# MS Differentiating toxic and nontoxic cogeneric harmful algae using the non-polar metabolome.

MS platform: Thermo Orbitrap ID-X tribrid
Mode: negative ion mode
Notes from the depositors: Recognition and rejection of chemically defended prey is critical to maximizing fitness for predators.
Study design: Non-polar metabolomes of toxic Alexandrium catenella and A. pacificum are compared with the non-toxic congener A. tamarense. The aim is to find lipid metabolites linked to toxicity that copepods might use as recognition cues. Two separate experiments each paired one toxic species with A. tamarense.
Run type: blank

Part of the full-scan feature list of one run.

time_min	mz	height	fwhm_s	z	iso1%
7.20	382.995	7.4e4	88	-	-
7.20	401.005	7.0e4	11	-	-
7.20	756.672	5.4e4	3	-	-
7.20	561.016	5.3e4	11	-	-
7.20	488.999	4.2e4	13	-	-
7.20	366.983	4.0e4	4	-	-
7.20	377.024	4.0e4	4	-	-
7.20	351.008	5.7e4	2	-	-
7.20	655.001	4.0e4	10	-	-
7.21	601.029	9.4e4	20	-	-
7.21	318.982	7.1e4	29	-	-
7.21	1978.475	6.8e4	5	1	118
7.22	440.998	9.7e4	40	-	-
7.22	725.043	5.4e4	49	-	-
7.22	267.007	5.1e4	12	-	-
7.22	829.049	4.8e4	19	-	-
7.23	743.033	5.9e4	62	-	-
7.23	509.025	5.4e4	45	-	-
7.23	535.002	4.8e4	19	-	-
7.24	605.004	5.4e4	113	-	-
7.24	374.989	4.9e4	13	-	-
7.25	779.052	5.6e4	128	-	-
7.25	479.014	5.2e4	9	-	-
7.25	400.985	5.1e4	65	-	-
7.25	793.031	4.9e4	10	-	-
7.25	741.055	4.7e4	12	-	-
7.25	333.018	4.7e4	52	-	-
7.25	392.999	4.6e4	19	-	-
7.25	491.034	4.4e4	11	-	-
7.26	711.064	4.0e4	15	-	-
7.27	368.999	8.3e4	16	-	-
7.27	331.002	4.8e4	6	-	-
7.27	632.999	4.0e4	7	-	-
7.28	403.021	4.4e4	10	-	-
7.29	784.828	4.7e4	12	-	-
7.29	617.004	4.5e4	16	-	-
7.29	535.022	4.0e4	11	-	-
7.30	319.001	4.9e4	12	-	-
7.30	561.016	4.5e4	31	-	-
7.32	609.017	4.7e4	11	-	-
